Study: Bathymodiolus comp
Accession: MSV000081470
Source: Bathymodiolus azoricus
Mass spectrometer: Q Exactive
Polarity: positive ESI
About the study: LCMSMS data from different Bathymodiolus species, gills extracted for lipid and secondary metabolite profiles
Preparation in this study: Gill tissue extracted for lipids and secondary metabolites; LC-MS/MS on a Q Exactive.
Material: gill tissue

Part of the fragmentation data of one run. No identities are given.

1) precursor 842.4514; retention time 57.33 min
m/z = 86.097 87.100 90.977 125.000 163.016 184.073 251.998 293.990 295.989 417.240 476.313 477.317
RA = 50 5 6 5 5 5 6 5 18 17 100 35

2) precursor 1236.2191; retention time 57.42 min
m/z = 86.097 444.764 446.763 519.849 520.854 521.849 522.848 523.847 524.850 525.846 574.670 576.671 602.684 615.770 616.770 617.768 618.767 641.750 642.750 643.747 644.750 659.761 660.758 661.759 662.758
RA = 6 7 7 17 8 51 15 41 10 17 11 14 6 50 41 92 10 42 36 100 8 19 18 43 7

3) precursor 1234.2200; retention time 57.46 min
m/z = 86.097 442.768 444.765 501.842 517.851 518.853 519.852 520.852 521.850 522.851 523.847 546.675 572.676 573.676 574.671 600.687 613.772 614.773 615.771 616.774 639.752 640.755 641.750 642.748 657.764 658.763 659.761 660.760
RA = 5 5 7 5 5 5 34 10 39 11 22 4 7 4 13 10 35 29 89 8 34 29 100 10 17 15 48 5

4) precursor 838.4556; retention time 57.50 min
m/z = 86.097 184.074 248.003 291.992 310.003 417.240 476.313 477.318 479.153
RA = 46 8 14 22 9 22 100 13 8

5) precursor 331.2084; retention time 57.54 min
m/z = 98.984 240.866 258.877 268.263 269.266 270.270 284.856 302.866 331.209
RA = 16 3 21 11 81 11 7 24 100

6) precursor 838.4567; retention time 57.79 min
m/z = 86.097 104.107 125.000 163.015 184.074 248.003 291.992 310.003 417.241 474.299 476.313 477.318
RA = 43 4 4 7 7 15 23 7 14 8 100 13

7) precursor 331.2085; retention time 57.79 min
m/z = 98.985 240.866 258.877 268.263 269.267 270.270 284.856 302.867 331.209
RA = 14 4 21 12 81 11 7 25 100

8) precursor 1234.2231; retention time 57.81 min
m/z = 442.769 444.763 503.841 517.852 519.852 520.856 521.849 522.852 523.849 572.677 573.671 574.672 600.688 613.772 614.774 615.771 616.771 639.751 640.753 641.749 642.756 657.762 658.767 659.761 660.758
RA = 5 6 4 6 34 11 33 10 21 8 4 14 9 40 29 94 7 36 30 100 9 18 13 52 5

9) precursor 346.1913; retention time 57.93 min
m/z = 81.070 95.086 97.102 210.874 212.871 229.104 255.157 266.248 270.877 273.167 274.872 284.258 285.261 287.147 338.802 343.163 346.192
RA = 4 6 4 4 6 5 9 9 5 6 6 100 28 7 6 4 38

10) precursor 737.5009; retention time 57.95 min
m/z = 57.071 66.893 77.977 83.086 90.977 184.074 235.979 317.776 350.055 737.502
RA = 2 2 2 2 8 11 4 3 2 100

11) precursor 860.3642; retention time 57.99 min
m/z = 167.980 185.990 271.927 387.189 409.172 413.206 435.189 436.118 452.216 462.138 478.229 706.439 707.443
RA = 20 7 15 28 7 7 12 6 6 6 5 100 15

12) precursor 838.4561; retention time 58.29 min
m/z = 69.071 81.070 86.097 104.107 163.016 184.074 248.003 291.993 310.004 415.226 417.239 474.298 476.313 477.316 479.156 538.231 792.447
RA = 4 5 54 5 12 15 15 27 5 5 23 15 100 13 6 4 5

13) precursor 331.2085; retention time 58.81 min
m/z = 98.985 240.866 258.877 268.263 269.267 270.270 284.856 302.867 331.209
RA = 15 4 21 12 83 11 7 25 100

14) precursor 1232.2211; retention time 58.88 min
m/z = 440.768 517.856 518.856 519.852 520.852 521.849 570.677 572.676 598.688 611.777 612.775 613.773 614.776 637.754 638.752 639.750 640.750 655.763 656.762 657.762
RA = 4 26 7 44 10 32 4 18 7 30 16 93 9 28 22 100 9 14 12 43

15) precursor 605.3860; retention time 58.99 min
m/z = 81.070 90.977 217.195 321.141 384.851 500.798 605.386
RA = 2 2 1 2 1 1 100

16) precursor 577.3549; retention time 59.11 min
m/z = 57.070 83.871 85.986 90.977 92.925 140.128 158.963 200.041 290.245 300.868 302.866 487.321 497.277 503.810 505.337 577.353
RA = 2 1 1 6 2 2 2 1 2 2 2 3 8 2 2 100

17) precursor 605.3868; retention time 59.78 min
m/z = 57.071 86.890 90.977 133.969 235.207 321.141 339.152 362.781 395.794 494.794 605.387
RA = 1 1 4 1 1 2 2 1 1 1 100

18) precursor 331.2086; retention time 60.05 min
m/z = 98.985 240.866 258.877 268.263 269.267 270.270 284.856 302.867 331.209
RA = 14 4 19 12 80 11 6 25 100

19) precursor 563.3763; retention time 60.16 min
m/z = 562.376 562.507 563.377
RA = 2 10 100

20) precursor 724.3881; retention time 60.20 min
m/z = 57.071 59.050 95.086 203.940 218.940 221.951 299.134 315.130 317.145 335.155 427.124 445.133 451.123 453.138 471.148 521.455
RA = 5 4 9 5 13 4 5 10 100 24 17 21 11 23 64 10

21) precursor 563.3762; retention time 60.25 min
m/z = 364.779 563.377
RA = 1 100

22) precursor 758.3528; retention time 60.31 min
m/z = 86.097 184.073 185.077 474.117 492.129 568.407 569.409 570.403 571.407 572.404
RA = 7 100 18 10 6 14 7 13 6 13

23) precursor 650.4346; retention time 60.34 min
m/z = 250.253 262.253 263.257 280.264 303.165 304.161 316.179 317.181 318.178 346.191 347.191 348.188 349.192 364.188 365.204 366.199 382.194 384.209 520.506 574.415 585.424 586.420 587.423 604.425
RA = 10 22 6 7 7 14 6 7 30 14 34 100 8 4 10 36 12 16 8 6 21 55 7 8

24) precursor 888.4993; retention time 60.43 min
m/z = 90.977 167.980 299.194 413.207 478.232 560.501 561.507 562.509 732.453 733.454
RA = 5 5 5 15 10 100 34 11 48 15

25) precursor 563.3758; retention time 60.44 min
m/z = 562.376 562.507 563.377 563.501
RA = 1 24 100 5

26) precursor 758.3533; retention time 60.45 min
m/z = 86.097 184.073 185.077 474.118 492.127 568.407 569.411 570.405 571.406 572.404
RA = 6 100 13 9 6 11 6 14 7 14

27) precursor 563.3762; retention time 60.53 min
m/z = 364.781 563.377
RA = 1 100

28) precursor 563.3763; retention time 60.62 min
m/z = 57.071 563.377
RA = 1 100

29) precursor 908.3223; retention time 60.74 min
m/z = 67.017 90.977 379.870 440.156 453.136 454.138 455.136 456.136 457.134 471.147 472.153 473.145 474.147 475.144 524.074 547.770 548.262 562.084 570.076 608.092 648.726 649.225 649.724 650.222 650.728 651.223 816.312 819.275
RA = 48 25 13 9 37 10 29 24 29 100 26 71 39 63 12 21 11 10 32 59 13 24 35 51 11 29 14 10

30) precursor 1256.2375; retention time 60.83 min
m/z = 90.977 442.767 515.857 517.854 518.857 519.851 521.845 570.677 609.783 610.778 611.775 612.779 613.772 635.751 636.758 637.754 638.752 639.754 653.766 655.763 657.760 732.451
RA = 6 5 14 39 11 48 5 20 22 12 97 13 14 22 14 100 14 18 5 51 4 5

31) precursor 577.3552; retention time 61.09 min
m/z = 90.977 302.868 443.065 487.327 497.283 505.336 507.835 577.352
RA = 3 2 2 2 6 3 2 100

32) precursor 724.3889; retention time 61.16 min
m/z = 90.977 218.940 221.951 259.966 315.128 317.145 318.149 335.155 397.112 427.125 445.132 451.123 453.134 469.131 471.148 521.454
RA = 6 13 11 4 6 100 5 31 5 17 19 12 20 4 46 11

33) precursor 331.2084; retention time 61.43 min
m/z = 98.985 240.866 258.877 268.263 269.267 270.270 284.856 302.867 331.209
RA = 14 4 21 11 81 12 7 25 100

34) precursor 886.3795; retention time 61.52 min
m/z = 90.977 167.980 185.990 271.927 299.196 413.206 435.189 462.134 478.233 732.455 733.452
RA = 9 13 4 4 6 32 5 15 17 100 15

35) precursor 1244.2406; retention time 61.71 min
m/z = 442.768 444.767 446.761 517.855 518.855 519.851 520.853 521.849 522.850 523.851 572.674 574.672 600.687 609.774 610.776 611.774 613.771 614.772 615.770 616.773 637.751 639.751 640.755 641.749 655.764 657.763 658.761 659.760
RA = 12 5 5 13 5 47 15 36 16 22 11 12 6 5 5 24 45 32 73 6 30 34 31 100 11 20 13 44

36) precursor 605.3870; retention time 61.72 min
m/z = 69.070 90.977 95.086 97.101 101.869 109.101 155.085 177.131 402.045 605.387
RA = 1 2 1 1 1 1 1 1 1 100

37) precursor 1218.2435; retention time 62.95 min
m/z = 86.097 104.107 440.770 442.768 444.766 501.841 517.853 518.856 519.851 520.853 521.849 544.677 570.676 572.673 598.689 611.774 612.776 613.773 614.778 616.698 637.754 638.755 639.752 640.753 655.764 656.764 657.762 658.761
RA = 4 5 4 7 6 4 24 5 38 12 33 5 5 15 9 31 23 98 9 5 28 23 100 10 12 11 47 5

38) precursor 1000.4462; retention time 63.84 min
m/z = 86.097 146.982 184.073 313.273 500.310 573.487 578.290 578.792 579.295 595.469 596.473 719.463
RA = 29 63 6 14 6 13 6 8 5 100 16 9

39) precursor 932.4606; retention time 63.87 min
m/z = 66.948 86.097 95.086 104.107 146.982 313.274 463.223 500.313 573.487 595.469 596.472 719.463
RA = 6 31 4 4 65 12 4 5 12 100 21 13

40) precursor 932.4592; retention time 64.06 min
m/z = 86.097 146.982 184.073 313.273 463.221 500.312 573.487 595.469 596.472 719.461
RA = 32 61 4 13 5 4 11 100 22 10

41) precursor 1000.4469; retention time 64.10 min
m/z = 86.097 146.982 313.273 463.223 478.327 500.311 573.488 578.793 595.469 596.473 719.461
RA = 27 60 13 5 4 4 12 4 100 14 11

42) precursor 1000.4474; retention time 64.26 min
m/z = 86.097 146.982 184.073 313.274 463.220 476.315 478.330 500.310 571.472 573.488 578.297 578.792 579.289 595.469 596.473 719.462
RA = 30 64 5 11 5 11 6 5 4 12 6 6 4 100 13 10

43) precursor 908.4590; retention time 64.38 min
m/z = 71.074 81.070 86.097 95.086 104.107 146.982 476.313 478.329 549.487 550.491 571.469 572.471 595.469 649.725 650.224 695.463 754.536
RA = 4 4 37 4 4 100 6 4 31 5 58 9 6 5 5 10 5

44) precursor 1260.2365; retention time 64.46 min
m/z = 104.107 146.982 184.073 442.764 444.765 476.314 517.855 519.851 520.853 521.850 522.852 523.848 571.469 572.675 574.672 595.472 600.690 613.772 614.774 615.771 616.774 639.751 640.753 641.750 642.748 657.761 658.763 659.760
RA = 8 16 7 7 6 7 8 37 9 37 11 25 7 7 14 7 9 39 33 89 10 40 33 100 9 19 15 46

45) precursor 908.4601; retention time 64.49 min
m/z = 81.070 86.097 104.107 146.982 476.313 478.331 549.487 550.488 571.469 572.472 595.468 649.725 650.223 695.459 754.535
RA = 4 37 5 100 8 5 32 6 55 10 4 5 4 13 4

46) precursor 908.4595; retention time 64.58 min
m/z = 83.086 86.097 146.982 439.223 476.314 478.330 549.487 550.491 571.469 572.472 649.723 650.223 650.719 695.462
RA = 4 37 100 5 6 5 34 6 55 10 7 5 6 13

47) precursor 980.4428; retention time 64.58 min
m/z = 86.097 146.982 184.073 476.314 478.331 500.313 549.488 550.491 571.469 572.474 573.476 595.467 634.772 695.462
RA = 33 100 5 8 4 4 23 10 42 18 5 5 5 7

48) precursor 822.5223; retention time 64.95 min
m/z = 86.097 90.977 146.982 184.073 439.218 476.312 478.327 549.486 571.469 572.472 695.460 754.531
RA = 36 4 100 11 5 8 7 29 62 9 12 9

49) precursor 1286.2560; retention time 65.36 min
m/z = 104.108 146.982 444.765 500.483 501.844 517.853 518.857 519.853 520.854 521.852 522.854 523.850 546.681 572.678 574.675 600.691 613.775 614.777 615.773 616.774 631.764 639.754 640.755 641.752 642.750 657.766 658.767 659.763
RA = 7 10 7 5 5 8 5 38 12 38 10 19 5 9 16 8 43 36 89 6 4 43 36 100 8 22 16 44

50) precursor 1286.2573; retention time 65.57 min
m/z = 104.108 146.983 444.768 500.488 501.844 517.857 518.498 519.853 520.857 521.853 522.855 523.849 572.676 573.674 574.674 600.688 611.772 613.773 614.777 615.773 616.772 639.754 640.756 641.751 642.752 657.766 658.763 659.763
RA = 6 8 6 6 6 8 6 36 10 37 12 22 5 6 13 9 7 42 36 89 8 43 35 100 8 24 17 54

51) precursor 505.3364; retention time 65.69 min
m/z = 69.071 71.074 81.071 86.097 87.101 90.978 95.086 125.000 163.016 181.027 184.074 195.003 274.873 338.802 340.799 342.798 364.782 366.780 445.273 446.276 505.338
RA = 1 1 1 16 1 1 1 2 4 2 1 1 1 2 2 2 1 1 4 2 100
